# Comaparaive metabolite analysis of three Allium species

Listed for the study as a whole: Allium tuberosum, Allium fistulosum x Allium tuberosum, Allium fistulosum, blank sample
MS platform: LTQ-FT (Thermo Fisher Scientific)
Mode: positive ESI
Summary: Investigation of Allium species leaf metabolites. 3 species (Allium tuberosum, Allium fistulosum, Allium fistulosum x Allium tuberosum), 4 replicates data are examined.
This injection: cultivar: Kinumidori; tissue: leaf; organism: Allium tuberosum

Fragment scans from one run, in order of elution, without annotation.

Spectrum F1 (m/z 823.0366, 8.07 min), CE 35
357.2570,27|474.9254,25|526.7531,100|583.4867,91|618.5236,17|630.6263,19|642.5991,76|687.1251,19|779.6203,28|782.0197,74|804.4460,93

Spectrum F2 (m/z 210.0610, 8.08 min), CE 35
174.9783,6|192.8849,100

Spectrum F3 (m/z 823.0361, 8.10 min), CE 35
290.2043,18|445.7957,19|578.4338,34|606.0895,29|654.4368,100|779.0494,20|789.2050,86|790.2106,18|805.2378,57

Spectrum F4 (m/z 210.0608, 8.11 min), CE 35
175.0093,6|192.9438,100

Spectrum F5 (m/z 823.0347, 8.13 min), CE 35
351.1562,32|409.0742,100|445.4393,57|482.1899,77|538.4883,77|543.2305,30|585.3929,21|663.2703,81|790.3113,50|804.9471,64

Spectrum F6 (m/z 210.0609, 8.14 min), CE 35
175.0079,6|192.8641,100

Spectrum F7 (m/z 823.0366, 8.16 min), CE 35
299.2961,18|445.1843,24|462.2103,30|644.8019,32|716.7692,9|724.8333,34|769.4501,14|804.5710,100

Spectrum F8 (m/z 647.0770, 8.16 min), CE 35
420.9649,10|437.1107,7|439.0145,100|454.3777,3|455.0484,53

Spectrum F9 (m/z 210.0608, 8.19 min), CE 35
175.0440,6|192.8994,100

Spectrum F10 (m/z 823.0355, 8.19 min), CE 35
492.1703,27|517.3679,42|540.0607,100|631.2115,88|645.6517,84

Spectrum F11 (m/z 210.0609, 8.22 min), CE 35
174.9226,5|192.9245,100

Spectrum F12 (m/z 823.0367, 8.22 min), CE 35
449.4421,69|482.2723,14|508.3233,43|585.4656,23|631.1215,100|701.3318,16|724.8085,19|790.2582,99|804.7090,29

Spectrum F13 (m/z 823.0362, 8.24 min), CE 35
696.5461,49|732.0226,100|804.5353,9

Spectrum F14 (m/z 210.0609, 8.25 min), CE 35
175.0480,5|192.9481,100

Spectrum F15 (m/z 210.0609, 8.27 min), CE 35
174.9594,6|192.8944,100

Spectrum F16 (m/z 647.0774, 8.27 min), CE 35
420.8243,10|438.9758,100|455.0110,68

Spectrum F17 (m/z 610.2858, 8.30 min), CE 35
195.2112,16|236.1584,7|365.2439,11|366.3034,5|368.2142,11|369.3040,4|397.2736,99|398.3049,29|434.1772,4|436.0798,18|437.2467,4|448.1945,100|449.3296,28|577.3215,26|578.3209,9|592.2818,3

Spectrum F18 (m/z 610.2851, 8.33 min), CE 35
195.0872,14|236.2172,8|365.2289,11|366.3275,4|368.1967,9|397.2922,100|398.2986,24|436.1351,14|448.2213,97|449.2438,20|577.3137,23|578.3705,10|592.2011,3

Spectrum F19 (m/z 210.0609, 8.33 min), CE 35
174.9225,6|192.8766,100

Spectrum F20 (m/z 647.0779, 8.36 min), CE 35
421.0494,14|436.9802,5|438.4138,12|439.0228,100|454.9672,51

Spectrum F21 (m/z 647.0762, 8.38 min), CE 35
420.8363,9|437.0244,7|438.9160,100|455.0487,54

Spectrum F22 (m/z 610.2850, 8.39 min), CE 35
195.0992,14|236.1630,8|365.2106,12|366.2714,5|368.1872,9|397.2815,96|398.2879,24|434.2531,3|436.2230,14|437.2121,3|448.2147,100|449.2403,24|577.2776,25|578.3365,7

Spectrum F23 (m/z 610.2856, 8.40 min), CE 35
195.0756,14|236.2104,8|365.2361,11|366.2167,4|368.1771,11|397.2531,94|398.3035,24|436.1846,15|448.1877,100|449.2172,20|577.2665,22|578.3101,8|592.2565,4

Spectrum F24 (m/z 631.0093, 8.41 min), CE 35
420.9485,10|438.0101,15|439.0591,100

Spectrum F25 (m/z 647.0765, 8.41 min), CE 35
420.9492,10|436.9808,4|438.3904,13|439.0089,100|455.0455,66

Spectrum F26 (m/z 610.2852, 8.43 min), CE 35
195.0402,15|236.1942,6|365.2789,13|366.2505,5|368.1992,11|369.2360,3|397.2223,94|398.2459,27|436.2253,13|448.2010,100|449.3089,29|577.3141,25|578.3088,8|592.1863,4

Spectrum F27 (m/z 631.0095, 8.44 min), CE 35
420.9694,14|437.9220,8|438.9879,100

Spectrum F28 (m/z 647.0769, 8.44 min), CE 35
421.0585,10|437.0941,6|439.0256,100|455.0056,51

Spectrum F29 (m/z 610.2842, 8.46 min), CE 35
195.0300,14|236.0781,6|365.1754,10|366.2639,4|368.2021,11|369.1722,3|397.2778,100|398.3521,25|436.2198,14|437.2416,4|448.2028,94|449.1803,25|577.2130,21|578.2421,9

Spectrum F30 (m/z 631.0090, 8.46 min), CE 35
420.9719,12|438.1233,17|438.9952,100
